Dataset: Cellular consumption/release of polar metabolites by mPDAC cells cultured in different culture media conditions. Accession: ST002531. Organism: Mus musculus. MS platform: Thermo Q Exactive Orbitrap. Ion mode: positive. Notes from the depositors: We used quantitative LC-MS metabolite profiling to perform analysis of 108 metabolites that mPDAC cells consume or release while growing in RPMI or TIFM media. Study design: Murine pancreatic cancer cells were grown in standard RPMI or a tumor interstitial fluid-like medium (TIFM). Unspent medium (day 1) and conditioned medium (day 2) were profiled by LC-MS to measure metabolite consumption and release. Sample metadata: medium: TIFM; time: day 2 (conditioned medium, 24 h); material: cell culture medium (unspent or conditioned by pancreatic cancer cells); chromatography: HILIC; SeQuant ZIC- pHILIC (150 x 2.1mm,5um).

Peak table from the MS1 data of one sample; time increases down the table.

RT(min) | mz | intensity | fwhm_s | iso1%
2.61 | 114.092 | 5.8e5 | 12 | -
2.61 | 172.117 | 4.9e5 | 51 | -
2.61 | 86.060 | 1.8e5 | 54 | -
2.61 | 158.082 | 1.5e5 | 20 | -
2.61 | 188.129 | 1.3e5 | 34 | -
2.61 | 185.093 | 1.1e5 | 49 | -
2.61 | 241.706 | 8.8e4 | 33 | -
2.61 | 189.124 | 7.8e4 | 35 | -
2.61 | 187.108 | 6.6e4 | 24 | -
2.61 | 213.160 | 6.5e4 | 54 | -
2.61 | 536.214 | 5.1e4 | 11 | -
2.63 | 190.128 | 3.6e5 | 17 | -
2.63 | 234.078 | 3.6e5 | 41 | -
2.63 | 188.121 | 3.2e5 | 12 | -
2.63 | 267.146 | 2.9e5 | 14 | -
2.63 | 335.358 | 2.0e5 | 30 | -
2.63 | 148.097 | 1.3e5 | 52 | -
2.63 | 144.048 | 1.1e5 | 11 | -
2.63 | 114.067 | 9.6e4 | 56 | -
2.63 | 154.045 | 8.8e4 | 47 | -
2.63 | 168.077 | 8.1e4 | 19 | -
2.63 | 129.066 | 7.0e4 | 44 | -
2.63 | 225.124 | 6.6e4 | 22 | -
2.63 | 213.124 | 6.3e4 | 31 | -
2.63 | 638.047 | 6.3e4 | 11 | -
2.63 | 231.146 | 5.9e4 | 14 | -
2.63 | 366.399 | 5.6e4 | 14 | -
2.63 | 416.374 | 4.6e4 | 27 | -
2.63 | 407.431 | 4.2e4 | 8 | -
2.65 | 257.064 | 5.1e5 | 12 | -
2.65 | 227.176 | 3.1e5 | 19 | -
2.65 | 113.071 | 2.8e5 | 46 | -
2.65 | 169.134 | 1.9e5 | 35 | -
2.65 | 252.109 | 1.7e5 | 12 | -
2.65 | 136.043 | 5.5e4 | 41 | -
2.65 | 227.140 | 4.9e4 | 16 | -
2.67 | 137.091 | 1.1e5 | 29 | -
2.67 | 142.087 | 7.3e4 | 34 | -
2.67 | 171.121 | 4.1e4 | 24 | -
2.69 | 124.087 | 7.7e5 | 52 | -
2.69 | 332.332 | 5.4e5 | 71 | -
2.69 | 152.111 | 5.2e5 | 17 | -
2.69 | 160.076 | 1.3e5 | 16 | -
2.69 | 193.095 | 5.3e4 | 25 | -
2.69 | 326.197 | 4.1e4 | 7 | -
2.69 | 192.139 | 3.9e4 | 25 | -
2.71 | 372.348 | 9.6e4 | 40 | -
2.71 | 176.092 | 5.8e4 | 29 | -
2.71 | 112.087 | 5.3e4 | 48 | -
2.71 | 89.079 | 5.1e4 | 23 | -
2.71 | 179.127 | 4.9e4 | 11 | -
2.71 | 163.108 | 4.6e4 | 10 | -
2.73 | 208.064 | 7.6e5 | 14 | 8
2.73 | 134.072 | 2.1e5 | 13 | -
2.73 | 206.139 | 8.3e4 | 12 | -
2.73 | 159.509 | 7.3e4 | 18 | -
2.73 | 235.118 | 6.0e4 | 11 | -
2.73 | 138.092 | 5.3e4 | 23 | -
2.73 | 413.267 | 4.2e4 | 46 | -
2.73 | 404.220 | 3.9e4 | 10 | -
2.73 | 268.095 | 3.9e4 | 5 | -
2.75 | 172.097 | 1.7e5 | 30 | -
2.75 | 148.061 | 1.0e5 | 13 | -
2.75 | 226.084 | 7.6e4 | 13 | -
2.75 | 322.911 | 7.4e4 | 45 | -
2.75 | 254.116 | 5.6e4 | 18 | -
2.75 | 139.051 | 5.6e4 | 46 | -
2.75 | 314.181 | 5.3e4 | 17 | -
2.75 | 140.119 | 4.6e4 | 28 | -
2.75 | 615.576 | 4.6e4 | 17 | -
2.77 | 125.071 | 3.2e5 | 36 | -
2.77 | 148.118 | 9.0e4 | 39 | -
2.77 | 252.145 | 8.5e4 | 21 | -
2.77 | 214.254 | 8.3e4 | 28 | -
2.77 | 89.071 | 8.1e4 | 36 | -
2.77 | 239.080 | 7.4e4 | 13 | -
2.77 | 201.088 | 6.2e4 | 35 | -
2.77 | 226.108 | 4.3e4 | 25 | -
2.77 | 136.097 | 4.0e4 | 42 | -
2.79 | 180.125 | 1.0e5 | 17 | -
2.79 | 102.128 | 6.8e4 | 52 | -
2.79 | 117.066 | 4.8e4 | 47 | -
2.79 | 444.896 | 4.4e4 | 40 | -
2.79 | 120.066 | 4.2e4 | 39 | -
2.81 | 151.097 | 7.6e5 | 15 | 6
2.81 | 156.077 | 1.2e5 | 33 | -
2.81 | 100.076 | 1.0e5 | 31 | -
2.81 | 133.076 | 7.8e4 | 8 | -
2.81 | 213.074 | 6.2e4 | 15 | -
2.81 | 146.082 | 4.8e4 | 41 | -
2.83 | 168.124 | 7.8e5 | 16 | 7
2.83 | 202.044 | 4.4e4 | 18 | -
2.83 | 183.113 | 3.8e4 | 25 | -
2.85 | 221.101 | 6.2e4 | 12 | -
2.85 | 423.995 | 5.3e4 | 8 | -
2.85 | 139.018 | 5.1e4 | 44 | -
2.85 | 309.153 | 4.6e4 | 8 | -
2.85 | 173.093 | 4.4e4 | 31 | -
2.87 | 182.082 | 3.9e4 | 19 | -
2.89 | 141.079 | 3.6e5 | 17 | -
